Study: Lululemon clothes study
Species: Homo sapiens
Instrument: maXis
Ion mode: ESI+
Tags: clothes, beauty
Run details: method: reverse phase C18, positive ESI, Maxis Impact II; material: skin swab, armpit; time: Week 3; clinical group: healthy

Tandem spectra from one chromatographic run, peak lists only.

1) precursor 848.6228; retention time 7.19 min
89.066(12); 113.135(11); 129.138(13); 151.081(11); 178.115(13); 197.236(13); 223.154(13); 395.308(13); 402.224(12); 515.255(18); 516.266(11); 517.257(13); 548.240(13); 848.626(100)

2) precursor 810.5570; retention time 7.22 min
89.060(13); 113.133(12); 127.080(11); 205.125(10); 237.162(10); 239.009(10); 305.180(10); 404.276(10); 427.364(10); 442.310(13); 477.283(9); 495.383(11); 692.124(10); 810.562(100)

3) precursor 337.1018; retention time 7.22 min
95.090(25); 123.080(18); 125.054(22); 166.117(23); 209.075(28); 236.237(27); 237.107(15); 277.170(23); 291.202(14); 318.188(15); 320.188(14); 332.168(14); 335.173(13); 337.100(100)

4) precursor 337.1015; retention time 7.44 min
150.062(11); 151.098(13); 152.994(13); 209.066(12); 225.906(17); 271.025(12); 280.043(13); 287.011(14); 291.199(11); 293.044(13); 317.252(18); 319.166(13); 320.381(12); 337.106(100)

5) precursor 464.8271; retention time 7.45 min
85.104(30); 118.092(31); 133.084(100); 166.092(31); 210.116(37); 232.142(40); 254.145(38); 333.181(31); 351.202(54); 416.277(36); 421.246(31); 456.321(47); 456.821(43); 457.308(50)

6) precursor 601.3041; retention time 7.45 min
133.096(22); 201.160(21); 207.098(19); 209.115(19); 218.161(22); 289.140(25); 315.095(22); 355.221(26); 406.313(20); 483.363(20); 545.252(24); 550.375(22); 598.489(26); 601.307(100)

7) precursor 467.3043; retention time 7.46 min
83.086(11); 89.060(23); 133.085(11); 177.110(16); 223.131(9); 232.123(9); 351.202(14); 417.789(9); 450.393(9); 456.320(11); 456.822(18); 464.823(10); 465.330(10); 467.309(100)

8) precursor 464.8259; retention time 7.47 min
89.059(97); 125.134(51); 130.047(45); 133.084(93); 166.084(49); 175.092(46); 177.114(91); 239.147(100); 267.137(53); 283.180(70); 340.228(47); 351.199(49); 377.209(62); 449.373(51)

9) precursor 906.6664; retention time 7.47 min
89.062(21); 133.086(21); 171.097(22); 177.112(42); 277.157(23); 297.176(21); 433.268(21); 559.296(23); 592.018(22); 809.560(55); 809.679(22); 810.499(20); 810.559(30); 906.671(100)

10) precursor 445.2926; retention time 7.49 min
89.059(26); 96.090(16); 133.151(18); 144.080(19); 151.090(15); 174.077(17); 177.111(15); 329.197(15); 329.707(15); 386.719(20); 411.354(19); 427.342(16); 443.327(23); 445.293(100)

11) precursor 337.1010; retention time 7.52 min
107.088(27); 177.165(19); 317.211(12); 320.283(19); 335.179(17); 335.257(19); 337.103(100)

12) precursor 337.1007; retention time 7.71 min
151.096(44); 223.086(72); 319.152(47); 319.323(25); 321.315(62); 334.390(53); 335.177(62); 335.217(62); 335.264(100)

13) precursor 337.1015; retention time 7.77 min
125.094(7); 128.135(10); 133.090(8); 137.103(8); 203.179(15); 207.124(11); 263.081(8); 265.201(8); 283.080(8); 307.198(18); 307.237(12); 334.911(4); 335.344(9); 337.105(100)

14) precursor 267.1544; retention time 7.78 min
83.084(22); 136.121(18); 174.057(19); 181.123(21); 226.224(14); 227.126(17); 228.229(20); 248.244(22); 251.127(19); 251.910(25); 267.154(100)

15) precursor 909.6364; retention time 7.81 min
174.159(58); 195.092(46); 253.111(52); 290.218(60); 320.196(56); 337.101(48); 427.026(68); 428.337(54); 579.406(100); 603.407(50); 639.339(56); 757.448(50); 889.080(70); 907.607(48)

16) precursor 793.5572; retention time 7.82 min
211.165(11); 223.134(15); 251.124(12); 259.162(13); 260.137(14); 265.137(14); 301.283(12); 447.085(16); 475.328(15); 502.823(17); 510.380(11); 604.401(11); 791.492(13); 793.567(100)

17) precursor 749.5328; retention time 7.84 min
89.059(9); 179.085(10); 183.104(10); 197.156(11); 253.157(10); 264.826(10); 309.132(10); 315.297(10); 470.070(9); 479.029(9); 647.467(10); 747.465(17); 747.880(11); 749.540(100)

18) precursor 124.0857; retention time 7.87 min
123.045(28); 124.041(21); 124.089(100)

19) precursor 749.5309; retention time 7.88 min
187.136(24); 195.173(21); 223.134(21); 235.107(23); 271.242(19); 302.827(19); 340.143(21); 400.163(25); 425.334(24); 443.711(28); 449.265(21); 463.290(25); 519.259(28); 749.540(100)

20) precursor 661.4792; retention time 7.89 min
125.103(6); 159.129(8); 181.081(6); 187.147(5); 202.159(6); 252.065(6); 319.206(6); 351.307(5); 378.324(7); 457.321(6); 461.354(6); 505.296(6); 529.378(6); 661.486(100)

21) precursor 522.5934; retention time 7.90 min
90.063(15); 135.119(11); 141.056(11); 217.195(11); 279.204(11); 283.174(12); 298.352(12); 404.133(10); 422.206(15); 432.229(12); 455.372(10); 469.297(11); 509.162(13); 522.594(100)

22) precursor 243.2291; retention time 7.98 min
96.909(4); 97.105(21); 103.075(19); 125.094(13); 203.089(34); 243.232(100)

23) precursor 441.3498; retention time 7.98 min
89.058(7); 107.086(7); 163.085(6); 177.112(7); 184.887(7); 203.123(6); 320.659(7); 394.439(5); 403.352(5); 406.410(7); 423.330(6); 425.309(5); 439.316(6); 441.354(100)

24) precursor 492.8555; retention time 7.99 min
115.108(72); 117.094(100); 135.105(51); 151.072(68); 169.025(60); 173.157(60); 175.130(60); 187.155(66); 196.067(55); 203.114(66); 226.014(51); 241.086(57); 265.140(81); 289.201(64)

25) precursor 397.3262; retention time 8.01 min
81.071(9); 83.050(8); 111.109(9); 145.100(9); 179.183(8); 227.189(12); 257.206(8); 333.818(9); 338.092(8); 353.819(7); 368.388(9); 377.336(9); 392.215(8); 397.328(100)

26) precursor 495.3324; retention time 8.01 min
97.105(21); 115.116(42); 173.127(28); 186.115(32); 205.088(23); 217.139(29); 250.228(22); 251.047(21); 270.193(24); 283.170(33); 445.297(25); 457.656(22); 493.333(21); 495.336(100)

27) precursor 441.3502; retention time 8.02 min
184.887(9); 237.166(11); 254.994(9); 265.860(9); 271.034(9); 298.259(7); 317.262(8); 335.293(7); 344.128(7); 372.893(7); 424.729(9); 438.494(8); 439.499(7); 441.355(100)

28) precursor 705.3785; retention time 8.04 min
169.098(14); 252.273(16); 265.104(12); 309.170(12); 365.150(12); 410.337(12); 479.271(12); 480.310(12); 544.495(18); 545.498(18); 585.429(34); 587.443(13); 622.421(13); 705.386(100)

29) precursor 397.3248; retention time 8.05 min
125.132(16); 147.110(24); 161.132(13); 173.022(13); 224.110(17); 245.016(19); 251.176(20); 280.296(17); 296.297(17); 314.282(17); 351.836(13); 378.411(21); 380.328(18); 397.326(100)

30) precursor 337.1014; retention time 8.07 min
151.096(7); 163.143(13); 181.107(8); 185.136(10); 240.773(4); 335.192(11); 337.104(100)

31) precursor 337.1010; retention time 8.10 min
105.068(15); 149.081(10); 275.281(12); 308.894(19); 318.359(7); 337.106(100)

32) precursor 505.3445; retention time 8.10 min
113.057(11); 115.065(14); 117.079(11); 149.134(11); 173.136(12); 181.054(9); 267.161(12); 412.725(11); 427.225(11); 427.352(8); 462.334(11); 502.385(21); 503.238(8); 505.347(100)

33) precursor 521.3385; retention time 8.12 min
81.030(10); 115.113(17); 117.088(11); 173.159(12); 214.153(10); 267.108(9); 270.312(16); 291.145(9); 309.125(10); 339.280(10); 369.386(9); 472.997(10); 519.399(13); 521.344(100)

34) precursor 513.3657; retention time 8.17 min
81.031(49); 101.097(26); 115.111(30); 117.092(78); 119.099(24); 123.118(28); 173.152(100); 191.162(26); 309.230(26); 311.218(33); 371.242(23); 425.317(25); 480.411(25); 511.363(31)

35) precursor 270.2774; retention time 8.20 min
147.077(28); 167.146(16); 220.181(15); 237.206(19); 270.279(100)

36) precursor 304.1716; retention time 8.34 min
111.054(10); 113.058(100); 114.061(17); 192.873(19); 195.067(10); 218.123(13); 234.889(17); 246.087(12); 263.889(13); 279.872(16); 281.906(17); 287.155(15); 304.176(11)

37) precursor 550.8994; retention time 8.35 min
101.094(14); 115.112(80); 117.090(33); 173.152(100); 175.133(17); 231.193(27); 233.169(26); 243.174(20); 249.201(17); 298.346(26); 347.280(15); 548.618(18); 549.349(18); 549.377(19)

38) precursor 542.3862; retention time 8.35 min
95.088(15); 115.111(100); 116.120(16); 117.090(57); 173.152(48); 175.132(44); 195.147(17); 231.156(21); 231.194(41); 233.175(36); 347.248(17); 369.284(27); 405.309(22); 540.534(18)

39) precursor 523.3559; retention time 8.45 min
115.113(9); 136.074(11); 170.088(9); 191.123(7); 268.167(10); 269.241(11); 270.284(7); 278.060(7); 282.283(9); 296.336(13); 298.343(9); 323.228(13); 507.374(8); 523.359(100)

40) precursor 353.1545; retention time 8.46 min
107.094(24); 115.133(25); 121.100(18); 125.019(40); 125.134(18); 143.104(16); 285.185(19); 336.304(13); 351.172(14); 353.156(100)

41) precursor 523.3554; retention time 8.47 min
111.111(76); 139.076(100); 181.078(94); 209.911(61); 213.126(52); 261.105(73); 283.265(67); 298.338(67); 429.261(82); 441.349(64); 517.681(58); 521.262(55); 521.376(55); 521.422(85)

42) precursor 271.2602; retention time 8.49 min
89.064(12); 116.082(13); 117.079(17); 123.118(16); 181.113(12); 230.252(11); 243.221(7); 251.938(12); 255.208(9); 256.262(13); 261.238(11); 266.051(10); 271.261(100)

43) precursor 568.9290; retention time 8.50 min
101.095(26); 115.111(67); 117.090(100); 157.118(27); 173.152(86); 175.131(59); 231.192(25); 233.174(49); 249.205(23); 291.219(25); 311.222(23); 311.307(24); 349.274(24); 480.388(23)

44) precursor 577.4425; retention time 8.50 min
81.030(31); 101.093(30); 115.112(100); 117.091(46); 151.113(31); 159.134(31); 173.155(87); 175.139(33); 231.196(30); 269.714(27); 289.236(29); 371.246(28); 481.865(33); 505.402(29)

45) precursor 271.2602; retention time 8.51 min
89.056(11); 97.057(9); 103.077(10); 111.083(7); 117.089(10); 137.131(11); 173.154(7); 177.158(8); 238.735(8); 243.225(7); 253.125(7); 253.258(7); 261.240(9); 271.262(100)

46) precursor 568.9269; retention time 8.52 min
101.098(19); 115.111(56); 117.089(86); 173.153(100); 175.132(45); 176.133(22); 231.196(48); 233.177(73); 249.200(24); 291.223(21); 310.309(21); 311.215(25); 365.290(21); 566.578(23)

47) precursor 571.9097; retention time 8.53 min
92.987(17); 115.072(15); 115.110(67); 116.115(28); 117.092(64); 135.121(17); 173.152(100); 175.132(85); 231.194(53); 233.174(48); 249.204(23); 291.219(25); 429.279(33); 445.318(19)

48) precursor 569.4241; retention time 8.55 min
115.112(65); 116.116(18); 117.091(48); 141.065(18); 173.153(100); 174.164(16); 175.132(30); 231.199(21); 232.200(19); 233.174(39); 249.204(19); 289.236(27); 423.822(17); 425.299(18)

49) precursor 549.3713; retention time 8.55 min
200.119(11); 249.204(15); 261.207(12); 283.102(12); 298.344(13); 299.353(16); 467.859(11); 471.364(12); 501.754(11); 509.285(12); 529.471(11); 546.370(14); 547.303(20); 549.375(100)

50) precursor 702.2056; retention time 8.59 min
189.119(30); 225.066(26); 267.001(44); 299.055(31); 326.307(26); 355.072(56); 359.023(38); 361.015(38); 371.101(100); 372.077(47); 429.085(26); 445.120(44); 690.427(26); 700.483(34)

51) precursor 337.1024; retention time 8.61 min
93.073(5); 127.001(11); 216.992(10); 249.129(8); 276.875(6); 297.334(12); 335.249(8); 337.106(100)

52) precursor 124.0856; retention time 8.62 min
123.080(23); 123.961(13); 124.065(22); 124.086(100)

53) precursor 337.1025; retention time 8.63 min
91.056(6); 141.127(6); 168.110(7); 198.972(9); 199.025(7); 210.971(4); 221.151(8); 257.848(8); 290.231(4); 298.279(4); 298.307(6); 321.315(6); 335.253(3); 337.106(100)

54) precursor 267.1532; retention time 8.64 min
80.947(13); 100.059(11); 124.087(15); 151.937(15); 250.149(7); 251.170(11); 267.153(100)

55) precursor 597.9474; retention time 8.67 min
115.074(28); 115.111(84); 117.092(60); 173.155(100); 175.132(43); 185.131(15); 191.162(19); 214.156(15); 231.198(39); 233.173(37); 272.200(17); 307.261(18); 387.270(17); 580.529(16)

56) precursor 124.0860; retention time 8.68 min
107.064(18); 124.086(100)

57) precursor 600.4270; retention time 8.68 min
81.032(18); 97.097(11); 115.111(65); 117.091(55); 173.153(100); 174.156(11); 175.135(20); 214.155(11); 231.196(24); 233.171(33); 251.183(12); 289.241(11); 387.265(11); 543.381(10)

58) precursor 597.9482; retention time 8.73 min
95.086(21); 97.107(20); 101.097(20); 115.112(41); 117.092(52); 173.153(100); 174.155(36); 200.887(19); 232.192(19); 233.175(50); 291.218(29); 329.235(25); 369.254(26); 481.388(28)

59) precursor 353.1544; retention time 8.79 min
154.109(20); 204.775(5); 211.101(24); 295.076(20); 297.146(23); 312.315(18); 351.168(15); 351.215(39); 353.155(100)

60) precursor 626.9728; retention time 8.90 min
115.111(49); 117.089(38); 118.094(12); 173.152(100); 175.129(26); 203.122(11); 214.152(12); 231.196(23); 233.174(14); 234.182(10); 289.238(15); 311.216(11); 349.258(14); 429.275(21)

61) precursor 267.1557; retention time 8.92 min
111.140(5); 115.959(15); 126.094(19); 222.048(9); 223.142(16); 224.089(21); 249.144(19); 250.142(13); 250.211(12); 265.138(18); 267.154(100)

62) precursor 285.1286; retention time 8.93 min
228.062(14); 239.859(5); 268.189(16); 269.175(23); 279.875(21); 279.908(16); 282.168(9); 285.130(100)

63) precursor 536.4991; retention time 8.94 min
101.075(14); 137.129(11); 163.077(11); 210.121(14); 236.172(13); 266.259(12); 280.262(21); 281.291(13); 281.326(15); 282.277(100); 283.280(26); 298.268(14); 299.301(12); 534.506(13)

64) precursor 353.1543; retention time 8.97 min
168.939(4); 215.896(11); 312.325(14); 351.111(14); 351.208(23); 353.157(100)

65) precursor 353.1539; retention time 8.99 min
127.082(6); 200.970(15); 204.054(6); 283.196(3); 312.332(8); 313.294(7); 351.156(10); 351.217(11); 353.157(100)

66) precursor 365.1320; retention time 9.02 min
134.102(12); 243.025(11); 308.329(9); 309.204(18); 340.251(7); 344.219(18); 349.248(17); 363.150(12); 365.135(100)

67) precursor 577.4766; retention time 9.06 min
115.109(16); 117.094(18); 117.120(16); 155.149(14); 171.136(16); 199.115(16); 199.165(20); 200.179(17); 233.172(17); 291.161(14); 318.277(19); 337.086(14); 447.295(15); 577.474(100)

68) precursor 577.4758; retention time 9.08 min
97.064(13); 117.089(19); 171.137(20); 246.065(13); 251.196(13); 283.258(17); 337.102(24); 338.118(14); 341.190(17); 447.287(13); 447.321(13); 490.017(13); 574.486(13); 577.480(100)

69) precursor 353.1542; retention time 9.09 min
173.149(16); 175.132(19); 186.978(18); 335.239(11); 337.236(18); 341.260(18); 351.208(27); 353.158(100)

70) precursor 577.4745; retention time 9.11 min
87.044(16); 117.091(12); 165.128(12); 171.134(13); 173.157(15); 175.132(15); 215.180(12); 233.188(14); 327.103(12); 337.141(15); 425.317(14); 448.370(12); 575.440(15); 577.479(100)

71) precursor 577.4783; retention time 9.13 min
81.071(19); 99.083(17); 115.073(23); 117.090(29); 175.136(23); 189.070(16); 193.144(15); 215.125(16); 224.164(15); 233.178(23); 282.268(17); 321.248(15); 324.967(16); 577.480(100)

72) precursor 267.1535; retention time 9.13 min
111.046(14); 157.101(19); 165.128(28); 173.154(20); 208.266(5); 220.134(23); 235.021(5); 249.180(21); 265.114(15); 267.157(100)

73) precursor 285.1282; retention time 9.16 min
113.050(23); 114.088(19); 233.189(23); 240.233(15); 243.886(15); 251.202(25); 261.900(28); 266.142(23); 267.196(17); 285.129(100)

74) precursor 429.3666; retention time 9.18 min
95.084(30); 123.113(28); 134.019(28); 145.107(24); 161.147(26); 165.090(99); 175.108(21); 205.093(27); 217.150(29); 233.149(23); 261.113(25); 410.411(23); 427.309(56); 429.371(100)

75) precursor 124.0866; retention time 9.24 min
102.061(3); 124.088(100)

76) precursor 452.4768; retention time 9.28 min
228.233(11); 256.260(14); 257.262(11); 282.020(4); 284.299(13); 399.300(11); 419.388(8); 435.361(10); 444.211(11); 449.701(5); 450.322(10); 450.373(11); 450.432(12); 452.483(100)

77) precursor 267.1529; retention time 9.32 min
93.068(68); 173.140(61); 223.089(75); 231.056(100); 250.149(71)

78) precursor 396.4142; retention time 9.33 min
133.087(67); 200.195(59); 228.234(49); 316.744(23); 378.338(67); 394.402(100)

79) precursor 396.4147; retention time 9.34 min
167.037(14); 172.170(8); 184.887(13); 225.161(15); 256.204(15); 267.274(16); 271.107(9); 284.291(9); 363.253(14); 364.370(17); 377.324(18); 379.354(15); 394.350(14); 396.419(100)

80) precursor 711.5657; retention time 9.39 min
101.094(23); 115.110(37); 117.092(45); 173.155(62); 175.129(41); 191.167(32); 231.192(64); 233.174(71); 283.150(22); 283.268(24); 291.211(24); 313.174(22); 389.248(24); 711.576(100)

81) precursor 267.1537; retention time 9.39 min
101.061(20); 191.098(22); 199.086(12); 211.112(36); 249.153(20); 267.155(100)

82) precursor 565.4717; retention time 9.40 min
149.095(14); 233.149(20); 252.118(20); 255.223(23); 265.213(20); 271.241(19); 282.276(15); 311.316(22); 503.406(14); 507.391(14); 562.391(13); 563.342(14); 563.427(22); 565.479(100)

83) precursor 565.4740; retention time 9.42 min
179.140(14); 196.131(10); 255.233(22); 281.300(11); 282.281(15); 292.270(11); 297.135(9); 298.283(14); 401.135(12); 549.534(12); 562.603(11); 563.335(12); 563.426(12); 565.480(100)

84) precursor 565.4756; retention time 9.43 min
109.095(15); 161.128(17); 172.100(12); 189.125(12); 233.123(17); 237.234(13); 255.228(13); 256.234(13); 267.265(11); 271.258(13); 293.242(11); 310.324(12); 365.029(13); 565.479(100)

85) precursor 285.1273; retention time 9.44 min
99.044(17); 152.146(19); 175.070(20); 184.143(9); 203.140(24); 231.142(26); 235.901(17); 239.124(11); 263.893(16); 279.907(14); 285.131(100)

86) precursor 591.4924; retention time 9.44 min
80.949(27); 101.100(32); 115.110(28); 117.093(41); 233.173(28); 310.327(30); 317.167(29); 396.380(33); 467.315(30); 588.469(29); 589.339(30); 589.438(29); 589.477(100); 591.493(79)

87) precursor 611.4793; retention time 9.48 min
81.035(17); 87.037(11); 117.093(12); 175.129(22); 199.133(10); 209.001(10); 227.223(11); 228.205(10); 233.175(10); 265.170(12); 512.417(11); 581.538(13); 607.706(11); 611.488(100)

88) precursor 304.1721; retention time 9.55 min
113.060(100); 114.064(57); 233.881(18); 285.203(11); 286.189(13); 287.150(9); 302.211(11)

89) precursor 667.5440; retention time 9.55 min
123.078(7); 233.176(8); 242.220(7); 247.201(9); 256.237(7); 257.239(7); 303.244(11); 315.149(8); 499.334(9); 505.364(8); 586.447(9); 652.581(9); 665.596(11); 667.550(100)

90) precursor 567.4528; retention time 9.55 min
97.066(13); 124.088(12); 236.208(12); 245.229(13); 254.281(11); 279.118(17); 289.168(10); 309.329(14); 337.245(17); 511.146(11); 549.433(10); 564.521(11); 565.469(26); 567.459(100)

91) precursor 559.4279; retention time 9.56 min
110.035(20); 121.102(22); 151.092(26); 223.173(27); 227.199(100); 243.129(24); 255.232(25); 271.239(34); 309.122(29); 343.251(23); 367.224(21); 497.391(23); 521.441(20); 559.431(73)
